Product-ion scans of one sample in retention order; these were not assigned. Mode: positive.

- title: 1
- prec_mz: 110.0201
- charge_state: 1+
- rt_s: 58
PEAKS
87.0042=100
77.9991=12
72.9374=9
69.9343=9
83.0607=7
96.0095=7
90.9480=3
67.0548=3
88.0044=3
105.0037=3
86.0064=2
93.0450=2
81.0700=2
68.9827=2
53.0390=2
97.1013=2
END

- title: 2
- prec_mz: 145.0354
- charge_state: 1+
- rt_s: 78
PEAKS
122.0192=100
84.9598=18
97.0075=7
121.9660=7
126.9554=5
118.0653=3
104.0086=3
71.0496=3
102.9703=2
57.0340=2
60.9869=1
89.0598=1
72.9375=1
END

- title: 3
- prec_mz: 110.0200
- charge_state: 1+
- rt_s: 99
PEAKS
87.0042=100
77.9989=14
72.9375=8
96.0095=7
105.0032=4
69.9344=3
90.9476=3
88.0043=3
67.0548=3
81.0700=2
58.9692=2
86.0066=2
END

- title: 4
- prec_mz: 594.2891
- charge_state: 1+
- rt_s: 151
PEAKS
110.0713=100
223.1549=27
251.1499=24
178.1347=16
481.2050=10
348.1687=4
86.0967=3
247.1540=3
70.0655=3
264.7569=3
216.9992=3
138.0664=3
174.8367=3
84.9827=2
229.1198=2
END

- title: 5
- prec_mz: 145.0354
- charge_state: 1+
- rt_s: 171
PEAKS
122.0192=100
84.9598=11
97.0076=8
121.9661=4
104.0087=3
78.9972=2
102.9702=2
145.0352=2
END

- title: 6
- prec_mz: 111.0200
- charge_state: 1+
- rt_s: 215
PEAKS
88.0043=100
70.9582=53
97.0095=53
70.9422=36
69.9343=33
87.0039=29
88.9686=22
89.0018=16
88.9524=13
55.9348=9
98.0071=4
55.0548=4
72.9372=2
93.0698=2
64.0697=2
51.0390=2
56.9651=2
END

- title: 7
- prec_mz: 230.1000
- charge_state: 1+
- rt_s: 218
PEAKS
127.0324=100
186.1060=35
60.0812=26
230.0971=9
69.0576=2
187.1086=2
86.0961=2
100.0215=2
207.9720=2
198.0565=1
68.0500=1
86.0060=1
189.9611=1
185.0987=1
57.9512=1
74.9758=1
END

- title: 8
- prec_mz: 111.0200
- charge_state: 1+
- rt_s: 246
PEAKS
88.0043=100
70.9581=52
97.0096=43
69.9343=23
70.9421=22
87.0041=20
89.0019=16
88.9685=12
98.0072=11
88.9527=7
55.9349=7
77.9990=3
68.9628=2
83.0607=2
72.9374=2
90.9477=2
55.0547=2
83.0494=1
78.9992=1
57.9909=1
86.8953=1
END

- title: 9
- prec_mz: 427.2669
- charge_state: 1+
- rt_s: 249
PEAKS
427.2670=100
341.1299=18
325.1346=4
193.0638=3
166.8016=3
244.2406=2
END

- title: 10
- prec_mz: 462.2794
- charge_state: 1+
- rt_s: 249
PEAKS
185.0981=100
229.0880=80
126.0245=18
60.0811=16
230.0953=13
127.0326=8
229.1094=4
186.1047=3
170.0733=3
157.0664=2
311.7566=2
348.8435=2
349.8771=2
116.9906=2
59.0734=2
END

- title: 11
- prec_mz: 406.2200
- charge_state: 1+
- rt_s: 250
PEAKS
362.2262=100
303.1521=64
127.0323=27
247.0902=24
177.1272=23
60.0812=19
363.2305=12
126.0247=4
125.0167=4
135.0806=4
362.2702=4
304.1545=4
149.0967=3
303.1868=3
406.2148=2
346.8133=2
276.1417=2
87.0853=2
109.0833=2
185.0987=2
330.2927=2
336.8322=2
178.1313=2
76.0163=2
END

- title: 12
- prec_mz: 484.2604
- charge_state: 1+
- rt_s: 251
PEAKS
191.9963=100
251.0697=81
192.0564=29
148.0065=29
341.1296=17
428.1977=11
252.0745=7
207.0799=6
325.1349=6
164.0015=5
193.0009=2
342.1350=2
429.2026=1
193.0607=1
149.0142=1
END

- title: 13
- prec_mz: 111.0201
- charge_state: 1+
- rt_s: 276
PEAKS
88.0043=100
97.0095=39
70.9582=35
87.0041=32
70.9421=21
89.0020=18
69.9343=17
88.9684=11
98.0075=8
88.9524=7
77.9989=6
55.9349=5
83.0604=4
93.0447=4
72.9374=2
106.0148=2
96.0092=2
55.0183=1
78.9992=1
55.0548=1
END

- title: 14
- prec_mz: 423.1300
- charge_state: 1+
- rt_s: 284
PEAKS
423.1263=100
333.1301=34
336.9350=6
145.9109=5
388.9659=5
405.4744=5
184.8643=5
101.9028=4
94.0760=4
117.1499=4
END

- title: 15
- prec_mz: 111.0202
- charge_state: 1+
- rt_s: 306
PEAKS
88.0044=100
87.0042=68
97.0096=45
70.9421=25
70.9582=24
89.0020=16
69.9344=13
77.9990=11
88.9686=9
98.0073=9
88.9524=7
96.0094=7
55.9349=5
72.9375=4
90.9479=3
78.9992=3
END

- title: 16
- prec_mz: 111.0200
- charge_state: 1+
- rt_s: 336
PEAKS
88.0043=100
87.0041=67
97.0095=45
89.0020=16
70.9421=16
70.9582=15
77.9989=11
98.0072=9
69.9343=7
88.9525=5
88.9684=5
96.0092=4
72.9374=3
78.9990=3
90.9478=3
55.9349=2
106.0151=2
57.9353=2
END

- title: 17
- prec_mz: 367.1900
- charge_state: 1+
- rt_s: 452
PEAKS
303.1462=100
174.9900=68
173.0109=63
321.1573=59
189.0058=58
116.9719=34
177.0057=29
158.9953=27
116.9843=25
131.0003=21
145.0157=18
181.0522=18
187.0266=16
339.1673=15
191.0210=15
285.1350=14
185.0108=14
170.9954=14
199.0264=13
143.0002=12
203.0214=12
157.0159=11
153.0211=8
344.1730=5
140.0004=4
155.0365=4
326.1620=4
159.0314=4
169.0526=4
322.1597=4
217.0373=4
213.0426=3
320.1592=3
304.1481=3
231.0532=3
201.0424=3
END

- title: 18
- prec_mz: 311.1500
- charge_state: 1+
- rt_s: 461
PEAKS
189.0058=100
185.0110=47
174.9901=46
203.0210=43
131.0004=30
199.0261=30
143.0001=24
170.9955=22
157.0160=14
181.0523=12
140.9845=12
217.0374=11
195.0678=11
209.0835=10
167.0366=9
309.1355=6
213.0422=6
145.0159=5
153.0210=5
116.9848=4
269.1057=4
191.0007=4
156.9794=4
187.0066=4
207.0677=3
267.0906=3
171.0325=3
169.0152=3
190.0088=3
183.0319=3
191.1052=3
62.0448=2
END

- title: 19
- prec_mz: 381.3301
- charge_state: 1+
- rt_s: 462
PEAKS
381.3302=100
129.0481=23
145.0430=18
55.9349=5
363.3230=4
72.9374=4
347.2960=3
250.2244=3
259.1513=3
50.9639=2
END

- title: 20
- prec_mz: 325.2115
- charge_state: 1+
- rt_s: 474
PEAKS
325.2116=100
261.8948=6
233.9002=2
116.9722=1
END

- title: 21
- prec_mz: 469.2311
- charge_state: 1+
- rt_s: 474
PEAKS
469.2321=100
437.2029=54
156.9637=52
62.9822=35
124.9374=7
426.4622=5
275.1369=5
END

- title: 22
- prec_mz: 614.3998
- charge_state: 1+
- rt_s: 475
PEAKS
334.1589=100
55.9349=23
72.9374=17
277.0871=14
278.0959=14
335.1642=13
332.1434=13
275.0732=13
295.0996=11
90.9479=11
151.9769=9
71.9297=9
165.9715=5
291.1039=4
255.0668=4
330.1305=3
271.1856=3
237.0561=3
256.0735=3
257.0859=3
238.0644=3
227.0519=3
263.0733=2
128.9634=2
248.9824=2
509.9186=2
411.9649=2
155.9876=2
431.2611=2
433.3249=2
52.9367=2
END

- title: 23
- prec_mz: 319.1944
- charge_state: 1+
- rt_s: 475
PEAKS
319.1942=100
56.9653=17
125.9023=2
71.9519=2
95.1033=2
125.9526=2
END

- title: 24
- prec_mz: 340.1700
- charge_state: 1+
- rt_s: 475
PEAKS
191.0011=100
176.9855=44
227.0376=38
187.0060=33
205.0166=32
172.9907=28
159.0115=20
241.0532=19
132.9957=19
340.1668=18
203.0020=17
192.0038=17
142.9799=16
169.0318=16
201.0217=15
337.1491=14
144.9956=13
171.0118=12
181.0315=12
183.0475=11
173.0271=11
228.0427=11
231.0325=10
167.0169=10
155.0166=10
213.0225=10
195.0478=9
192.9989=9
185.0271=9
147.0117=9
184.9910=9
156.9955=8
197.0633=8
177.9883=7
255.0689=7
217.0166=7
END

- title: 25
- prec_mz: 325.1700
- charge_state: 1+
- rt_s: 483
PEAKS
261.8949=100
233.8998=44
243.8840=21
116.9716=20
238.8800=20
189.0064=12
174.9908=10
279.9040=7
153.0704=6
END

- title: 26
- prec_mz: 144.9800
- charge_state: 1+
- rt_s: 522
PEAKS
121.9662=100
62.9295=19
103.9556=11
120.9649=4
144.9823=3
122.9642=1
END

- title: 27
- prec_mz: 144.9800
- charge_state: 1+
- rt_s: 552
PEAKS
121.9661=100
62.9295=20
103.9555=12
144.9821=3
120.9649=3
END

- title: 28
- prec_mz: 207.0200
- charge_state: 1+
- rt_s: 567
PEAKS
115.9641=100
133.9746=28
184.0013=11
165.9909=7
116.9721=5
156.9913=3
113.9640=1
84.9460=1
138.9802=1
END

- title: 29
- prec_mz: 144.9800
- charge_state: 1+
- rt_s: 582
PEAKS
121.9662=100
62.9295=19
103.9555=11
144.9822=3
120.9647=2
END

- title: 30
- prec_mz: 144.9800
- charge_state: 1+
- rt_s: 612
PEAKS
121.9661=100
62.9295=25
103.9555=13
144.9821=3
END

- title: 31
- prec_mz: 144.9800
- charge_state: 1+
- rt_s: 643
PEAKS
121.9662=100
62.9295=20
103.9557=11
144.9822=4
END

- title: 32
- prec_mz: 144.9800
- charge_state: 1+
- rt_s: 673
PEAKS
121.9662=100
62.9295=19
103.9556=12
144.9820=5
END

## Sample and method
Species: Mus musculus
Mass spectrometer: Q Exactive
Method: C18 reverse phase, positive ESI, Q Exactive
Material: kidney
Extract: methanol-water (1:1)
Sex: female
Data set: ABX 3D Mouse Plates 17-21
Keywords: Antibiotics, mouse models
